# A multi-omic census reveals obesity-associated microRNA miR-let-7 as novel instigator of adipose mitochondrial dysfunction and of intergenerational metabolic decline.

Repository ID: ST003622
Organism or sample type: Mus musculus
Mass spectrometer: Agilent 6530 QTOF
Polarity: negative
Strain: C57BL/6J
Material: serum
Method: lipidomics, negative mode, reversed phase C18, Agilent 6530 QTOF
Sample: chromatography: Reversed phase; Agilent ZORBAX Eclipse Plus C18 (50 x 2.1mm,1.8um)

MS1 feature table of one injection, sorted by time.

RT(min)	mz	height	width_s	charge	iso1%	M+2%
7.86	738.657	2.9e3	12	1	58	-
7.86	353.204	2.0e3	90	-	-	-
7.86	367.356	1.2e3	27	-	-	-
7.86	1173.849	1.1e3	8	1	86	-
7.87	422.138	1.7e3	5	-	-	-
7.87	834.636	1.3e3	8	-	-	-
7.87	179.055	1.2e3	5	-	-	-
7.88	305.216	2.5e3	42	-	-	-
7.90	160.973	1.6e3	5	-	-	-
7.91	219.007	1.4e3	6	-	-	-
7.91	447.030	1.2e3	9	-	-	-
7.92	101.018	1.3e3	4	-	-	-
7.93	217.122	2.8e3	36	-	-	-
7.93	155.028	1.3e3	14	-	-	-
7.95	253.033	1.3e3	5	-	-	-
7.95	768.656	1.1e3	14	1	72	-
7.96	221.002	1.4e3	7	-	-	-
7.96	956.978	1.6e3	10	-	-	-
7.96	824.694	1.1e3	12	-	-	-
8.00	526.989	1.3e3	49	-	-	-
8.01	421.158	1.6e3	9	-	-	-
8.01	134.047	1.4e3	39	-	-	-
8.01	301.008	1.2e3	12	-	-	-
8.02	423.140	1.2e3	5	-	-	-
8.03	202.032	1.2e3	14	-	-	-
8.04	722.663	2.7e3	9	1	54	-
8.04	765.629	1.2e3	8	-	-	-
8.04	366.997	1.1e3	4	-	-	-
8.05	253.036	1.1e3	5	-	-	-
8.05	611.312	1.1e3	31	-	-	-
8.05	422.136	1.8e3	6	-	-	-
8.05	737.633	1.3e3	8	1	67	-
8.06	628.020	1.3e3	36	-	-	-
8.07	283.033	2.2e3	23	-	-	-
8.07	179.058	1.5e3	62	-	-	-
8.07	660.588	1.5e3	4	1	37	-
8.07	659.593	1.3e3	7	-	-	-
8.07	397.226	1.2e3	15	-	-	-
8.08	300.010	2.5e3	68	-	-	-
8.08	223.140	2.3e3	29	-	-	-
8.08	220.999	1.5e3	16	-	-	-
8.10	983.010	1.5e3	107	-	-	-
8.10	202.987	1.1e3	12	-	-	-
8.10	337.229	1.4e3	29	-	-	-
8.10	238.998	1.2e3	9	-	-	-
8.10	810.650	1.1e3	18	1	52	-
8.12	101.001	2.0e3	7	-	-	-
8.12	786.670	1.5e3	9	1	71	-
8.12	195.084	1.3e3	8	-	-	-
8.13	664.624	2.3e3	10	1	45	-
8.13	397.227	1.1e3	9	-	-	-
8.14	756.667	2.3e3	10	1	53	-
8.14	203.027	1.4e3	9	-	-	-
8.14	732.630	1.3e3	10	-	-	-
8.14	713.647	1.1e3	7	-	-	-
8.14	352.212	1.1e3	14	-	-	-
8.15	826.624	2.2e3	6	1	64	29
8.15	146.970	1.2e3	19	-	-	-
8.15	806.645	1.8e3	5	-	-	-
8.15	297.083	1.5e3	34	-	-	-
8.15	98.942	1.3e3	18	-	-	-
8.15	755.659	1.1e3	8	-	-	-
8.16	100.999	1.7e3	3	-	-	-
8.16	692.643	1.6e3	6	-	-	-
8.16	375.178	1.2e3	16	-	-	-
8.17	155.006	2.3e3	3	-	-	-
8.17	710.643	1.6e3	3	-	-	-
8.17	762.625	1.4e3	9	1	53	-
8.18	219.005	1.4e3	4	-	-	-
8.19	234.976	1.4e3	22	-	-	-
8.20	724.647	3.3e3	9	1	57	-
8.20	1013.777	3.3e3	7	-	-	-
8.20	225.017	1.6e3	10	-	-	-
8.20	777.006	1.3e3	37	-	-	-
8.20	294.181	1.1e3	10	-	-	-
8.21	217.122	2.5e3	3	-	-	-
8.22	1014.789	2.6e3	14	-	-	-
8.22	219.008	1.5e3	17	-	-	-
8.22	699.617	1.1e3	9	-	-	-
8.22	325.182	1.1e3	3	-	-	-
8.23	608.991	1.1e3	35	-	-	-
8.24	444.984	1.5e3	43	-	-	-
8.24	299.145	1.2e3	6	-	-	-
8.24	403.116	1.1e3	12	-	-	-
8.25	695.003	1.9e3	60	-	-	-
8.25	990.787	1.5e3	10	-	-	-
8.25	155.030	1.4e3	5	-	-	-
8.25	499.171	1.3e3	27	-	-	-
8.25	403.123	1.1e3	7	-	-	-
8.26	1176.781	1.8e3	70	-	-	-
8.26	321.000	1.8e3	10	-	-	-
8.26	720.648	1.6e3	12	-	-	-
8.26	253.032	1.6e3	43	-	-	-
8.26	879.035	1.1e3	16	-	-	-
8.27	269.245	1.1e3	3	-	-	-
8.28	217.122	2.6e3	3	-	-	-
8.28	269.089	1.7e3	17	-	-	-
8.28	203.029	1.7e3	24	-	-	-
8.28	101.017	1.5e3	6	-	-	-
8.28	352.213	1.5e3	44	-	-	-
8.28	529.646	1.4e3	4	-	-	-
8.28	366.995	1.2e3	7	-	-	-
8.29	447.033	1.4e3	23	-	-	-
8.29	287.994	1.4e3	4	-	-	-
8.29	288.029	1.2e3	7	-	-	-
8.29	401.136	1.1e3	37	-	-	-
8.30	441.000	1.7e3	44	-	-	-
8.30	305.162	1.5e3	4	-	-	-
8.30	1038.789	1.4e3	7	-	-	-
8.30	430.156	1.2e3	33	-	-	-
8.31	365.030	1.6e3	53	-	-	-
8.31	1015.791	1.6e3	16	-	-	-
8.31	288.015	1.1e3	4	-	-	-
8.33	225.012	1.4e3	6	-	-	-
8.33	219.005	1.4e3	6	-	-	-
8.33	487.302	1.1e3	16	-	-	-
8.33	299.150	1.1e3	2	-	-	-
8.34	174.002	1.8e3	63	-	-	-
8.34	531.001	1.6e3	26	-	-	-
8.34	340.125	1.3e3	34	-	-	-
8.34	160.059	1.1e3	12	-	-	-
8.34	421.157	1.8e3	44	-	-	-
8.34	311.169	1.4e3	21	-	-	-
8.34	239.000	1.3e3	3	-	-	-
8.34	826.997	1.1e3	17	-	-	-
8.35	220.998	1.8e3	14	-	-	-
8.35	150.999	1.5e3	94	-	-	-
8.35	499.170	1.4e3	48	-	-	-
8.36	454.117	1.2e3	35	-	-	-
8.36	240.097	1.2e3	14	-	-	-
8.37	282.251	1.4e3	5	-	-	-
8.37	181.070	1.2e3	9	-	-	-
8.38	824.661	1.6e3	8	1	52	-
8.38	423.136	1.4e3	8	-	-	-
8.39	697.651	2.2e3	6	-	-	-
8.39	477.467	1.6e3	8	-	-	-
8.39	672.603	1.4e3	8	1	54	-
8.39	746.642	1.6e3	10	1	50	-
8.40	155.002	2.3e3	56	-	-	-
8.40	101.001	2.2e3	23	-	-	-
8.41	678.638	1.4e3	10	1	50	-
8.42	256.236	2.0e3	96	-	-	-
8.42	770.675	1.1e3	14	-	-	-
8.43	680.648	2.6e3	12	1	55	-
8.43	794.649	1.7e3	10	1	50	-
8.44	741.680	1.9e3	12	-	-	-
8.44	219.007	1.5e3	12	-	-	-
8.44	155.029	1.3e3	5	-	-	-
8.44	113.073	2.4e3	5	-	-	-
8.44	716.631	1.5e3	11	1	51	-
8.44	225.009	1.5e3	5	-	-	-
8.44	335.037	1.3e3	5	-	-	-
8.44	423.140	1.2e3	7	-	-	-
8.46	403.006	1.9e3	63	-	-	-
8.47	766.689	1.6e3	13	1	57	-
8.47	203.026	1.5e3	5	-	-	-
8.48	240.979	1.3e3	35	-	-	-
8.48	686.995	1.2e3	10	-	-	-
8.51	710.010	1.4e3	5	-	-	-
8.51	238.999	1.2e3	15	-	-	-
8.52	223.140	2.5e3	8	-	-	-
8.52	694.999	1.5e3	6	-	-	-
8.52	195.084	1.1e3	6	-	-	-
8.53	353.206	1.7e3	10	-	-	-
8.53	171.096	1.2e3	7	-	-	-
8.53	307.027	1.2e3	31	-	-	-
8.54	276.991	2.7e3	3	-	-	-
8.54	234.974	1.1e3	4	-	-	-
8.54	482.150	1.5e3	40	-	-	-
8.54	138.020	1.4e3	49	-	-	-
8.55	478.991	1.2e3	16	-	-	-
8.56	487.304	1.2e3	36	-	-	-
8.57	965.999	1.2e3	45	-	-	-
8.58	983.015	1.6e3	3	-	-	-
8.58	319.229	1.4e3	15	-	-	-
8.58	449.001	1.9e3	18	-	-	-
8.58	409.309	1.3e3	96	-	-	-
8.60	367.003	1.4e3	10	-	-	-
8.60	389.025	1.1e3	7	-	-	-
8.60	198.975	1.1e3	19	-	-	-
8.61	365.028	1.7e3	16	-	-	-
8.61	520.964	1.3e3	12	-	-	-
8.62	417.036	1.6e3	36	-	-	-
8.62	423.137	1.4e3	10	-	-	-
8.63	311.167	1.3e3	10	-	-	-
8.63	240.982	1.2e3	6	-	-	-
8.63	155.005	2.1e3	6	-	-	-
8.63	415.306	1.2e3	45	-	-	-
8.64	1040.806	1.6e3	6	1	71	-
8.64	712.642	1.3e3	3	-	-	-
8.65	130.945	1.5e3	85	-	-	-
8.65	423.134	1.2e3	6	-	-	-
8.65	146.971	1.1e3	18	-	-	-
8.65	757.022	1.1e3	10	-	-	-
8.66	750.691	1.4e3	10	-	-	-
8.66	522.997	1.3e3	4	-	-	-
8.66	356.966	1.1e3	33	-	-	-
8.67	225.015	1.6e3	12	-	-	-
8.67	1016.805	1.3e3	15	-	-	-
8.67	179.059	1.3e3	5	-	-	-
